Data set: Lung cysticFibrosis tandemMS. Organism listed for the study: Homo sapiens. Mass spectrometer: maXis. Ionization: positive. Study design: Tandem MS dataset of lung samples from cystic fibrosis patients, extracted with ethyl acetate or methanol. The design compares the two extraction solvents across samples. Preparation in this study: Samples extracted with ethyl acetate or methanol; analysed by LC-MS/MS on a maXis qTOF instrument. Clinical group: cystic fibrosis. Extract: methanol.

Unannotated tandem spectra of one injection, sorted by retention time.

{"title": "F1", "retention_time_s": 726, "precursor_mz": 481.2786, "peak_list": [[134.8654, 129], [150.0307, 129], [170.0864, 143], [188.1438, 146], [200.9710, 135], [257.1024, 148], [327.0056, 140], [360.8660, 162], [376.2613, 151], [390.9507, 132], [412.9745, 156], [417.1534, 121], [438.3447, 606], [439.3496, 237], [441.2965, 1000], [478.3045, 116], [478.7668, 132], [479.1992, 159]]}

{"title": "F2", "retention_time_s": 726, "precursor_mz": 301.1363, "peak_list": [[104.8760, 720], [169.0889, 1000], [176.9417, 825], [223.1648, 930], [243.1166, 755], [263.1605, 737], [283.1757, 684], [299.0674, 930], [299.1081, 667], [299.1465, 808], [299.1847, 825], [299.2223, 684]]}

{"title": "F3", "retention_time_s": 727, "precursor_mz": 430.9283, "peak_list": [[133.0966, 88], [149.0184, 101], [156.9860, 88], [158.9640, 191], [165.0947, 103], [226.9506, 1000], [228.9552, 90], [239.1356, 92], [271.0871, 97], [272.1593, 105], [276.2058, 92], [294.9421, 156], [428.2855, 92], [428.3151, 92], [428.3645, 97], [429.1639, 103], [429.3172, 268], [429.3602, 108]]}

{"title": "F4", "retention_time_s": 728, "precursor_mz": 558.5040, "peak_list": [[158.9666, 641], [216.9218, 952], [218.9170, 874], [264.2651, 495], [281.2935, 427], [319.1417, 427], [322.0020, 631], [324.3052, 573], [325.0150, 495], [353.9113, 466], [372.3808, 651], [467.3557, 476], [491.4427, 427], [511.4224, 621], [520.9960, 602], [555.3176, 554], [555.4438, 786], [556.3580, 1000]]}

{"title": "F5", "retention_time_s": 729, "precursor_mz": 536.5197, "peak_list": [[236.2337, 222], [246.2361, 94], [261.2594, 100], [262.2535, 1000], [263.2535, 229], [264.2686, 216], [265.9582, 169], [280.2647, 230], [282.2754, 94], [292.0793, 91], [401.9345, 185], [434.3646, 96], [463.2487, 94], [500.4867, 109], [518.4924, 801], [519.4931, 342], [520.5059, 89], [533.3771, 99]]}

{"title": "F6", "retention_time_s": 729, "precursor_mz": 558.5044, "peak_list": [[158.9646, 620], [160.9739, 537], [215.0843, 471], [226.9492, 669], [303.1588, 471], [305.3693, 554], [352.8972, 1000], [362.9254, 504], [422.8806, 694], [471.2143, 818], [487.1225, 744], [495.9574, 488], [515.3281, 711], [555.3095, 669], [556.1854, 562], [556.3401, 488], [556.3925, 554], [556.4493, 620]]}

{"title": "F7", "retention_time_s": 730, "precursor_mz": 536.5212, "peak_list": [[226.9485, 194], [236.2419, 120], [245.2232, 112], [247.1273, 125], [256.2677, 116], [262.2515, 1000], [264.2701, 168], [265.9633, 280], [280.2688, 176], [281.2676, 118], [283.1781, 125], [287.1404, 112], [300.3077, 157], [500.4723, 131], [518.4933, 931], [519.4952, 344], [520.5071, 135], [534.7190, 123]]}

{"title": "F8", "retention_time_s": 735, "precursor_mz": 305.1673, "peak_list": [[127.1484, 347], [129.0715, 320], [158.9658, 379], [166.9812, 314], [186.0910, 431], [187.2364, 248], [210.7922, 347], [230.1604, 477], [234.9845, 373], [243.0985, 301], [257.0534, 294], [275.0183, 360], [275.0447, 327], [276.0388, 431], [282.9568, 275], [302.2120, 366], [303.1023, 1000], [303.1376, 686]]}

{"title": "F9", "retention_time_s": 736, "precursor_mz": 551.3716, "peak_list": [[136.0252, 325], [155.0651, 302], [209.1870, 355], [213.9442, 343], [227.1287, 296], [265.9591, 331], [277.0320, 325], [287.1226, 325], [323.2240, 314], [401.9383, 343], [416.9250, 325], [481.2573, 1000], [485.2872, 302], [485.8484, 296], [525.2959, 302], [547.4807, 296], [549.3314, 455], [549.8434, 325]]}

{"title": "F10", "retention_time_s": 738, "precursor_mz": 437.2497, "peak_list": [[147.8238, 605], [181.9841, 662], [217.1020, 577], [236.0542, 732], [288.1354, 676], [297.1301, 1000], [315.1775, 563], [315.7004, 620], [339.0589, 747], [386.2954, 620], [395.2622, 747], [417.2428, 634], [434.2036, 563], [434.3196, 816], [435.2147, 605], [435.2921, 887], [435.3210, 620], [435.7471, 901]]}

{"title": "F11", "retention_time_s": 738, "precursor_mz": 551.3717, "peak_list": [[129.9982, 339], [173.0781, 418], [186.0892, 321], [186.1299, 418], [242.9136, 327], [281.9337, 643], [343.9819, 303], [401.9295, 315], [435.1908, 297], [451.2021, 388], [465.2448, 679], [466.2689, 297], [480.0694, 315], [481.2578, 1000], [483.2665, 321], [483.8167, 376], [548.3264, 333], [549.3455, 758]]}

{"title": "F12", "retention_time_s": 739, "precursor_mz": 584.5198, "peak_list": [[159.9768, 930], [177.1138, 789], [197.1062, 761], [209.0349, 761], [218.0880, 831], [269.1520, 817], [277.0458, 1000], [285.1342, 789], [316.8433, 733], [322.2596, 873], [373.1419, 789], [429.2884, 747], [453.8896, 817], [486.2792, 789], [494.7480, 775], [551.8405, 972], [580.8543, 831], [582.4404, 873]]}

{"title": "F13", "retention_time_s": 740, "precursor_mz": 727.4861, "peak_list": [[185.0755, 357], [315.2586, 318], [371.1100, 383], [374.2979, 403], [427.3613, 292], [428.0237, 377], [445.3637, 286], [453.9276, 292], [457.8867, 312], [501.2520, 286], [536.3019, 286], [638.4393, 390], [640.5121, 318], [663.4769, 344], [723.4514, 305], [724.6666, 318], [725.4253, 305], [725.4891, 1000]]}

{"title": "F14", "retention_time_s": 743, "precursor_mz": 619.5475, "peak_list": [[224.2388, 276], [226.9496, 249], [229.1904, 243], [236.2354, 1000], [254.2409, 270], [265.9634, 227], [305.1635, 243], [311.1390, 232], [337.2805, 340], [339.2827, 362], [341.3003, 324], [405.2921, 265], [601.6204, 249], [602.5870, 459], [604.5966, 362], [610.2297, 249], [616.5500, 476], [617.5128, 924]]}

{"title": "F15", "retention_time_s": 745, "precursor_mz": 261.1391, "peak_list": [[176.1038, 709], [209.2507, 1000], [218.1292, 806], [259.0489, 613], [259.1022, 564], [259.1481, 613]]}

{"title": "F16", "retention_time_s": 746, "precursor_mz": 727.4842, "peak_list": [[158.9643, 422], [184.0748, 452], [217.1254, 437], [226.9510, 644], [227.9694, 363], [242.9260, 415], [275.0427, 452], [320.8683, 378], [429.0946, 385], [505.2733, 385], [540.7249, 385], [591.4932, 415], [685.4338, 926], [686.4413, 748], [723.4837, 630], [724.5031, 430], [725.4856, 1000], [725.7919, 370]]}

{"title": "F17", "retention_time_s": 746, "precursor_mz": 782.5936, "peak_list": [[124.9978, 107], [129.9846, 116], [155.0060, 94], [184.0737, 1000], [189.0920, 110], [220.1525, 99], [243.9410, 120], [265.9612, 92], [362.2695, 98], [375.2547, 88], [437.2642, 105], [643.5192, 149], [645.9212, 99], [646.0375, 109], [722.4780, 87], [724.5062, 90], [748.5104, 94], [780.5557, 94]]}

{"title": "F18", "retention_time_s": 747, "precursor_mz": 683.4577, "peak_list": [[147.0636, 539], [149.0431, 495], [221.0831, 476], [226.9482, 408], [285.0116, 374], [341.0151, 762], [342.0141, 456], [343.0392, 301], [356.0783, 311], [360.0338, 316], [429.0918, 1000], [430.0897, 359], [593.2422, 311], [607.4124, 296], [613.4867, 417], [663.4487, 320], [663.9135, 306], [681.4138, 306]]}

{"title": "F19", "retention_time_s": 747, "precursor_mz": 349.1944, "peak_list": [[151.8443, 750], [187.9392, 643], [193.9043, 875], [231.0254, 786], [258.3096, 696], [275.2411, 893], [281.9382, 1000], [293.7821, 911], [294.3075, 803], [331.0544, 946], [344.6905, 518], [346.1066, 696], [347.1653, 786]]}

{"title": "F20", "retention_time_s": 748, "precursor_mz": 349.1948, "peak_list": [[125.0201, 433], [199.0101, 478], [226.9463, 361], [238.2294, 379], [254.9632, 315], [281.2072, 388], [284.1877, 315], [291.1488, 369], [305.1917, 324], [311.1358, 396], [322.3882, 369], [336.6563, 532], [347.1180, 676], [347.1465, 1000], [347.2514, 469]]}

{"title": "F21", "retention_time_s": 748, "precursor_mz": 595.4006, "peak_list": [[158.9618, 383], [184.8483, 367], [226.9455, 439], [236.2328, 306], [323.1066, 352], [361.2970, 296], [365.3052, 296], [391.8994, 403], [408.8972, 301], [525.2928, 1000], [525.3472, 316], [526.2943, 444], [529.1708, 311], [558.3349, 296], [577.5533, 306], [592.5001, 485], [592.8682, 321], [593.3574, 423]]}

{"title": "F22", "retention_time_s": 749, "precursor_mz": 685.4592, "peak_list": [[149.0423, 131], [207.0302, 183], [221.0859, 226], [225.0449, 119], [239.0949, 155], [266.9947, 141], [281.0536, 208], [299.0625, 135], [341.0192, 190], [342.0220, 141], [355.0668, 269], [359.0265, 198], [360.0274, 121], [429.0868, 666], [430.0894, 323], [431.0862, 246], [651.1441, 117], [683.4337, 1000]]}

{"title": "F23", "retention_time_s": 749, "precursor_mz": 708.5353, "peak_list": [[181.1609, 75], [184.0726, 161], [439.2008, 269], [440.2037, 102], [495.2665, 1000], [496.2670, 197], [536.6102, 78], [551.3275, 833], [552.3270, 287], [607.3894, 130], [608.3911, 161], [663.4523, 931], [664.4518, 350], [665.4616, 116], [684.0871, 74], [705.1280, 189], [706.1340, 98], [706.4602, 86]]}
